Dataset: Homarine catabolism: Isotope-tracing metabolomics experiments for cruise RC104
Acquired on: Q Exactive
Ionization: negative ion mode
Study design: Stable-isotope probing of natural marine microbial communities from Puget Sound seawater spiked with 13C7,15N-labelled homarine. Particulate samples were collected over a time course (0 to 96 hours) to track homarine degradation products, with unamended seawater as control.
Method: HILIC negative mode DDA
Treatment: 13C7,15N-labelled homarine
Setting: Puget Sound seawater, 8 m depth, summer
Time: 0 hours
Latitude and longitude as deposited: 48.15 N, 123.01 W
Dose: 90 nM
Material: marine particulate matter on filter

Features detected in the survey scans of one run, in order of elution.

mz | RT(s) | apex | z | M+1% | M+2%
220.9440 | 826 | 1.3e4 | - | - | -
96.9835 | 826 | 1.2e4 | - | - | -
164.0456 | 826 | 1.2e4 | - | - | -
276.9420 | 826 | 1.1e4 | - | - | -
150.9583 | 827 | 4.5e4 | - | - | -
149.9616 | 827 | 4.1e4 | - | - | -
199.9374 | 827 | 1.3e4 | - | - | -
322.9181 | 827 | 1.3e4 | - | - | -
133.0589 | 828 | 1.5e4 | - | - | -
89.0132 | 828 | 1.5e4 | - | - | -
297.8961 | 828 | 1.3e4 | - | - | -
61.0034 | 830 | 1.6e4 | - | - | -
188.9535 | 831 | 3.4e4 | - | - | -
212.0186 | 831 | 2.9e4 | - | - | -
254.9125 | 831 | 1.8e4 | - | - | -
61.0166 | 832 | 6.8e4 | - | - | -
230.9668 | 832 | 2.5e4 | - | - | -
215.0672 | 832 | 1.6e4 | - | - | -
174.9735 | 833 | 2.9e4 | - | - | -
125.8991 | 833 | 1.7e4 | - | - | -
241.0115 | 833 | 1.7e4 | - | - | -
267.9022 | 833 | 1.6e4 | - | - | -
194.9693 | 833 | 1.6e4 | - | - | -
253.9022 | 833 | 1.3e4 | - | - | -
256.4231 | 833 | 1.3e4 | - | - | -
231.9674 | 833 | 1.3e4 | - | - | -
61.0203 | 833 | 1.3e4 | - | - | -
164.9384 | 835 | 2.6e4 | - | - | -
262.9117 | 835 | 1.8e4 | - | - | -
284.2674 | 835 | 1.6e4 | - | - | -
242.9216 | 835 | 1.5e4 | - | - | -
118.0034 | 835 | 1.2e4 | - | - | -
222.9294 | 836 | 3.9e4 | - | - | -
158.9554 | 836 | 1.3e4 | - | - | -
241.9228 | 837 | 2.8e4 | - | - | -
304.8861 | 837 | 1.7e4 | - | - | -
208.9491 | 838 | 3.5e4 | - | - | -
212.2381 | 838 | 2.9e4 | - | - | -
275.8910 | 838 | 1.5e4 | - | - | -
220.9158 | 838 | 1.3e4 | - | - | -
187.9299 | 838 | 1.3e4 | - | - | -
154.0864 | 838 | 1.2e4 | - | - | -
61.0176 | 839 | 6.7e4 | - | - | -
211.9118 | 839 | 5.4e4 | - | - | -
207.9524 | 839 | 3.7e4 | - | - | -
296.8974 | 839 | 2.0e4 | - | - | -
262.9012 | 839 | 1.3e4 | - | - | -
87.0187 | 839 | 1.3e4 | - | - | -
250.9627 | 839 | 1.3e4 | - | - | -
340.9160 | 839 | 1.2e4 | - | - | -
298.9032 | 839 | 1.2e4 | - | - | -
212.1314 | 841 | 3.6e4 | - | - | -
214.9330 | 841 | 2.9e4 | - | - | -
129.0909 | 841 | 2.4e4 | - | - | -
271.9004 | 841 | 2.0e4 | - | - | -
264.9105 | 841 | 1.8e4 | - | - | -
250.9219 | 841 | 1.7e4 | - | - | -
211.0665 | 842 | 1.5e4 | - | - | -
274.9088 | 843 | 1.9e4 | - | - | -
220.9440 | 843 | 1.8e4 | - | - | -
96.9835 | 843 | 1.5e4 | - | - | -
280.9052 | 843 | 1.5e4 | - | - | -
230.9543 | 843 | 1.2e4 | - | - | -
156.9421 | 845 | 6.6e4 | - | - | -
157.1223 | 845 | 4.0e4 | - | - | -
168.9802 | 845 | 1.9e4 | - | - | -
102.0547 | 846 | 4.4e4 | - | - | -
136.9783 | 846 | 2.2e4 | - | - | -
261.9129 | 846 | 2.0e4 | - | - | -
160.9484 | 846 | 1.4e4 | - | - | -
100.0027 | 846 | 1.2e4 | - | - | -
94.9917 | 847 | 3.4e4 | - | - | -
189.0773 | 847 | 2.5e4 | - | - | -
173.9767 | 847 | 2.3e4 | - | - | -
113.0344 | 847 | 2.2e4 | - | - | -
129.0544 | 847 | 1.4e4 | - | - | -
256.8903 | 847 | 1.2e4 | - | - | -
99.0186 | 849 | 3.7e4 | - | - | -
259.0221 | 849 | 3.5e4 | - | - | -
137.0345 | 849 | 2.1e4 | - | - | -
157.9968 | 849 | 1.3e4 | - | - | -
135.0300 | 849 | 1.3e4 | - | - | -
92.9742 | 849 | 1.2e4 | - | - | -
150.9584 | 850 | 4.7e4 | - | - | -
356.8937 | 850 | 1.5e4 | - | - | -
221.1540 | 850 | 1.5e4 | - | - | -
114.9850 | 850 | 1.4e4 | - | - | -
222.9142 | 850 | 1.3e4 | - | - | -
306.8996 | 850 | 1.2e4 | - | - | -
338.8959 | 850 | 1.2e4 | - | - | -
131.0351 | 851 | 5.4e4 | - | - | -
95.0237 | 851 | 5.0e4 | - | - | -
138.0297 | 851 | 2.0e4 | - | - | -
251.4222 | 851 | 1.1e4 | - | - | -
208.9492 | 852 | 3.1e4 | - | - | -
293.1756 | 852 | 1.6e4 | - | - | -
203.9283 | 852 | 1.5e4 | - | - | -
149.0081 | 852 | 1.4e4 | - | - | -
112.0391 | 852 | 1.3e4 | - | - | -
194.9692 | 852 | 1.2e4 | - | - | -
134.8644 | 852 | 1.2e4 | - | - | -
238.9481 | 853 | 2.0e4 | - | - | -
212.1232 | 853 | 1.6e4 | - | - | -
258.9439 | 855 | 2.2e4 | - | - | -
316.9011 | 855 | 1.8e4 | - | - | -
158.9554 | 855 | 1.4e4 | - | - | -
274.9217 | 855 | 1.3e4 | - | - | -
318.8861 | 856 | 1.3e4 | - | - | -
284.2673 | 856 | 1.2e4 | - | - | -
164.0819 | 856 | 1.2e4 | - | - | -
212.0168 | 858 | 3.6e4 | - | - | -
100.0391 | 858 | 2.3e4 | - | - | -
184.0066 | 858 | 1.3e4 | - | - | -
94.9125 | 858 | 1.3e4 | - | - | -
116.9583 | 858 | 1.2e4 | - | - | -
184.0620 | 858 | 1.2e4 | - | - | -
65.0132 | 859 | 8.3e4 | - | - | -
148.0505 | 859 | 8.3e4 | - | - | -
134.0348 | 859 | 8.0e4 | - | - | -
120.0554 | 859 | 7.6e4 | - | - | -
123.0551 | 859 | 7.3e4 | - | - | -
68.0128 | 859 | 7.3e4 | - | - | -
122.0347 | 859 | 7.2e4 | - | - | -
107.0238 | 859 | 7.2e4 | - | - | -
121.0507 | 859 | 7.1e4 | - | - | -
163.0615 | 859 | 6.9e4 | - | - | -
133.0508 | 859 | 6.6e4 | - | - | -
110.0347 | 859 | 6.6e4 | - | - | -
118.0398 | 859 | 6.3e4 | - | - | -
124.0504 | 859 | 5.8e4 | - | - | -
86.0234 | 859 | 5.5e4 | - | - | -
150.0662 | 859 | 5.5e4 | - | - | -
130.0398 | 859 | 5.4e4 | - | - | -
171.0667 | 859 | 5.2e4 | - | - | -
157.0510 | 859 | 4.9e4 | - | - | -
159.0666 | 859 | 4.4e4 | - | - | -
149.0458 | 859 | 4.4e4 | - | - | -
97.0394 | 859 | 4.1e4 | - | - | -
125.0344 | 859 | 3.9e4 | - | - | -
147.0665 | 859 | 3.7e4 | - | - | -
108.0190 | 859 | 3.7e4 | - | - | -
186.0776 | 859 | 3.1e4 | - | - | -
114.0184 | 859 | 2.9e4 | - | - | -
189.0773 | 859 | 2.8e4 | - | - | -
96.0554 | 859 | 2.8e4 | - | - | -
144.0556 | 859 | 2.8e4 | - | - | -
144.9743 | 859 | 2.8e4 | - | - | -
96.0078 | 859 | 2.6e4 | - | - | -
133.0395 | 859 | 2.4e4 | - | - | -
108.0554 | 859 | 2.3e4 | - | - | -
104.0241 | 859 | 2.0e4 | - | - | -
146.0349 | 859 | 1.9e4 | - | - | -
139.0501 | 859 | 1.8e4 | - | - | -
94.0285 | 859 | 1.7e4 | - | - | -
190.0725 | 859 | 1.7e4 | - | - | -
152.0455 | 859 | 1.7e4 | - | - | -
116.0241 | 859 | 1.6e4 | - | - | -
165.0771 | 859 | 1.2e4 | - | - | -
82.0397 | 860 | 8.5e4 | - | - | -
176.9317 | 860 | 6.1e4 | - | - | -
210.9073 | 860 | 6.1e4 | - | - | -
138.0661 | 860 | 4.1e4 | - | - | -
175.0616 | 860 | 3.9e4 | - | - | -
210.0589 | 860 | 3.4e4 | - | - | -
146.0712 | 860 | 2.9e4 | - | - | -
134.0712 | 860 | 2.4e4 | - | - | -
98.0346 | 860 | 1.9e4 | - | - | -
116.0340 | 860 | 1.4e4 | - | - | -
212.1318 | 861 | 3.9e4 | - | - | -
138.9695 | 862 | 5.4e4 | - | - | -
146.0236 | 862 | 2.6e4 | - | - | -
283.6359 | 864 | 3.9e4 | - | - | -
80.9639 | 868 | 8.4e4 | - | - | -
158.0073 | 881 | 7.7e4 | - | - | -
76.9687 | 885 | 8.3e4 | - | - | -
97.0036 | 885 | 7.0e4 | - | - | -
532.7678 | 886 | 5.0e4 | - | - | -
102.0547 | 887 | 5.8e4 | - | - | -
148.1121 | 888 | 4.9e4 | - | - | -
212.2365 | 888 | 4.5e4 | - | - | -
88.0391 | 889 | 7.9e4 | - | - | -
212.8742 | 889 | 6.1e4 | - | - | -
63.9994 | 889 | 5.6e4 | - | - | -
124.0504 | 890 | 8.6e4 | - | - | -
74.0234 | 890 | 7.0e4 | - | - | -
159.0666 | 890 | 6.9e4 | - | - | -
61.0190 | 890 | 4.9e4 | - | - | -
95.9788 | 891 | 6.0e4 | - | - | -
138.9432 | 891 | 2.8e4 | - | - | -
434.8133 | 892 | 2.7e4 | - | - | -
88.9867 | 895 | 7.2e4 | - | - | -
434.8011 | 895 | 4.5e4 | - | - | -
132.8667 | 895 | 2.6e4 | - | - | -
88.0027 | 895 | 2.4e4 | - | - | -
212.0256 | 895 | 2.2e4 | - | - | -
191.0189 | 896 | 8.5e4 | - | - | -
256.8764 | 896 | 5.8e4 | - | - | -
66.0085 | 896 | 4.4e4 | - | - | -
123.9008 | 896 | 3.3e4 | - | - | -
212.0185 | 896 | 3.0e4 | - | - | -
